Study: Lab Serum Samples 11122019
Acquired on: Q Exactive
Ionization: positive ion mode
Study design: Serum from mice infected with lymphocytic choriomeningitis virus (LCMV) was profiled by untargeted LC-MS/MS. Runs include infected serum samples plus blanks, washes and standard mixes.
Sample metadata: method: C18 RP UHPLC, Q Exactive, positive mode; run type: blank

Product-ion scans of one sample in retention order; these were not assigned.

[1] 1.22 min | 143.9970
m_z = [122.0195, 121.9668, 120.9810, 120.0239, 102.9705, 102.0135, 99.0448, 98.0603, 97.0081, 84.9603, 78.9977, 60.9874]
abundance = [81, 6, 5, 33, 14, 3, 3, 3, 14, 100, 4, 3]

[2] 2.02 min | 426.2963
m_z = [426.2960, 240.8086, 227.1752, 213.1595, 200.1282, 196.1332, 182.1180]
abundance = [100, 5, 36, 45, 8, 9, 9]

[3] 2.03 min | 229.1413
m_z = [229.1418, 161.8389, 148.0873, 95.0167, 81.0702, 77.0478]
abundance = [100, 7, 11, 12, 6, 6]

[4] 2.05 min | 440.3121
m_z = [440.3124, 304.2122, 227.1754, 214.1437, 196.1333, 68.0135]
abundance = [100, 4, 57, 18, 17, 4]

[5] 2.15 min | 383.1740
m_z = [383.1723, 333.3441, 247.0851, 229.0748, 211.0625, 205.0197, 179.0693, 125.0207, 78.9240]
abundance = [15, 8, 34, 100, 8, 9, 6, 9, 7]

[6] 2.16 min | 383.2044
m_z = [344.2288, 314.3537, 295.1501, 247.0856, 229.0746, 211.0639, 100.9146, 96.0300, 62.0037]
abundance = [6, 7, 8, 27, 100, 8, 5, 6, 5]

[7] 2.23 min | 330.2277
m_z = [307.2122, 239.1125, 223.1182, 198.0058, 172.0141, 171.0140, 155.0195, 153.0035, 89.1025, 86.9124, 54.0284, 50.9318]
abundance = [16, 36, 11, 4, 13, 100, 19, 18, 4, 4, 3, 3]

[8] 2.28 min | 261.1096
m_z = [261.1098, 198.9411, 171.0144, 160.9695]
abundance = [100, 5, 10, 6]

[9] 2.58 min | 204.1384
m_z = [204.1386, 154.9905, 131.9745, 113.9641, 90.9482, 72.9378]
abundance = [34, 9, 51, 100, 3, 9]

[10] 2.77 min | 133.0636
m_z = [133.0638, 105.0703, 98.0077, 93.0455, 92.0376, 89.0028, 65.0267, 64.9282]
abundance = [100, 6, 4, 10, 14, 11, 6, 5]

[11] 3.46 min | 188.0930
m_z = [188.0916, 172.0880, 165.0774, 165.0080, 161.0828, 160.0732, 155.9486, 148.0871, 148.0744, 147.0896, 147.0793, 147.0667, 146.0713, 132.1738, 122.0713, 120.0560, 119.0604, 107.0608, 106.0532, 106.0403, 105.0451, 90.9359, 65.0268]
abundance = [100, 9, 25, 9, 21, 7, 6, 46, 22, 7, 49, 99, 22, 6, 12, 24, 7, 33, 14, 14, 8, 6, 6]

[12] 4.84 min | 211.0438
m_z = [211.0441, 195.0109, 194.0190, 170.0304, 168.0770, 152.0068, 151.0122, 109.9325, 56.0810]
abundance = [7, 8, 8, 22, 30, 100, 10, 7, 5]

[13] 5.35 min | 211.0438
m_z = [195.0123, 170.0303, 168.0770, 156.8775, 152.9048, 152.0068, 151.0118, 121.9864, 112.9900]
abundance = [12, 39, 13, 7, 7, 100, 9, 6, 6]

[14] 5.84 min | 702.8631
m_z = [430.9134, 362.9270, 294.9383, 226.9516, 158.9642, 90.9772]
abundance = [3, 15, 5, 100, 58, 54]

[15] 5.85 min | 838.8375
m_z = [430.9139, 362.9264, 294.9391, 226.9515, 158.9642, 90.9772]
abundance = [11, 18, 2, 100, 54, 37]

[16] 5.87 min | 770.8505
m_z = [430.9101, 407.1636, 362.9258, 302.1982, 294.9378, 226.9515, 158.9643, 90.9772]
abundance = [5, 2, 18, 2, 2, 100, 45, 39]

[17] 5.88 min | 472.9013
m_z = [296.1024, 240.7389, 226.9530, 200.9522, 158.9647, 90.9772, 87.0838, 64.9782, 59.0282]
abundance = [4, 4, 4, 91, 5, 13, 4, 100, 3]

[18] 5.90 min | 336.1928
m_z = [336.1932, 308.9020, 295.1659, 254.1412, 243.1986, 218.8693, 213.1137, 209.0453, 200.8627, 183.9174, 149.0709, 139.0981, 90.9777, 80.9488, 64.9782, 55.9413]
abundance = [100, 12, 7, 12, 6, 11, 16, 6, 7, 6, 44, 5, 13, 21, 33, 5]

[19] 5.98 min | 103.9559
m_z = [103.9563, 79.9391, 74.9380, 63.9283, 62.9299, 61.9287, 61.0404, 60.0817, 60.0451, 58.0659]
abundance = [3, 2, 2, 4, 100, 20, 38, 2, 4, 24]

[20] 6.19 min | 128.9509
m_z = [118.9677, 112.9673, 111.9687, 95.0122, 94.0127, 88.9530, 88.9085, 86.0070, 85.0074, 77.0017, 70.9425, 59.9311]
abundance = [7, 2, 32, 12, 4, 5, 10, 100, 40, 11, 6, 6]

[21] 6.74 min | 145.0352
m_z = [122.0195, 121.9665, 104.0088, 97.0081, 85.9459, 84.9603, 78.9976, 62.9298]
abundance = [100, 29, 3, 7, 2, 12, 2, 6]

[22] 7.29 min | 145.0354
m_z = [126.9727, 122.0195, 121.9664, 104.0092, 103.9560, 102.9711, 99.0446, 97.0082, 84.9603, 67.9357]
abundance = [2, 100, 12, 3, 2, 3, 3, 8, 22, 2]

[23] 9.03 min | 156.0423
m_z = [156.0424, 133.9748, 132.9760, 131.9745, 115.9645, 114.9673, 113.9641, 108.9584, 92.9491, 90.9483, 77.0662, 74.9382, 73.9382, 72.9379]
abundance = [17, 4, 5, 46, 24, 10, 100, 6, 3, 27, 2, 7, 5, 75]

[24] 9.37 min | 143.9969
m_z = [122.0195, 121.9665, 120.9810, 120.9658, 120.0240, 102.9709, 102.0131, 97.8965, 97.0878, 97.0083, 84.9603, 78.9979, 73.9370, 62.9298]
abundance = [88, 6, 4, 2, 41, 23, 3, 2, 2, 17, 100, 5, 2, 3]

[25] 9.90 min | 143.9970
m_z = [131.9448, 122.0195, 121.9665, 120.9657, 120.0239, 102.9706, 97.0080, 85.9638, 84.9604, 78.9979, 62.9299, 60.9583]
abundance = [2, 100, 8, 3, 35, 10, 20, 3, 64, 6, 3, 2]

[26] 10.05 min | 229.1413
m_z = [229.1413, 126.7863, 107.7716, 91.7573, 84.9602, 82.8377, 68.0482, 51.8885]
abundance = [100, 7, 7, 7, 11, 5, 6, 6]

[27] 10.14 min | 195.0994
m_z = [154.9904, 149.9848, 138.0665, 135.0443, 131.9744, 113.9640, 90.9482, 72.9378, 58.0659]
abundance = [4, 2, 3, 7, 66, 100, 7, 21, 2]

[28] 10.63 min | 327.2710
m_z = [327.2728, 109.0319, 95.0165, 77.0061, 67.0552]
abundance = [21, 4, 100, 17, 4]

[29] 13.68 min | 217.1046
m_z = [217.1040, 208.2407, 175.0975, 134.0715, 126.9986, 122.0719, 87.9775]
abundance = [100, 6, 13, 12, 7, 8, 9]

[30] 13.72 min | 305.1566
m_z = [305.1574, 228.8907, 202.0563, 170.0303, 75.0269, 70.0513, 60.0024]
abundance = [100, 4, 4, 27, 4, 4, 3]

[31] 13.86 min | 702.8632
m_z = [430.9183, 362.9260, 294.9391, 226.9516, 158.9642, 90.9772]
abundance = [3, 16, 5, 100, 56, 55]

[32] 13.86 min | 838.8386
m_z = [650.1247, 527.0497, 430.9157, 362.9257, 294.9404, 227.9562, 226.9516, 158.9643, 90.9772]
abundance = [3, 3, 9, 23, 4, 4, 100, 56, 43]

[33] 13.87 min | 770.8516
m_z = [480.4791, 457.3994, 455.0071, 430.9115, 362.9281, 294.9387, 226.9516, 158.9642, 111.8425, 90.9773, 89.9032]
abundance = [3, 3, 3, 4, 17, 5, 100, 57, 2, 43, 4]

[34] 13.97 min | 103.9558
m_z = [63.9280, 63.0109, 62.9298, 61.9286, 61.0404, 60.0452, 58.0660]
abundance = [4, 2, 100, 16, 40, 3, 18]

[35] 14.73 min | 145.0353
m_z = [122.0195, 121.9664, 104.0089, 103.9560, 102.9705, 97.0079, 84.9603, 78.9974, 62.9298]
abundance = [100, 33, 3, 4, 2, 9, 12, 2, 7]

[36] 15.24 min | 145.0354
m_z = [145.0354, 126.9720, 123.0233, 122.0195, 121.9668, 120.0237, 104.0089, 103.9563, 97.0082, 85.9635, 85.9462, 84.9602, 78.9978, 67.9356, 62.9299]
abundance = [3, 3, 2, 100, 9, 2, 4, 3, 12, 2, 2, 20, 2, 2, 3]

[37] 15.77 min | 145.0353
m_z = [123.0230, 122.0195, 121.9666, 102.9708, 97.0081, 84.9604]
abundance = [3, 100, 7, 4, 10, 20]
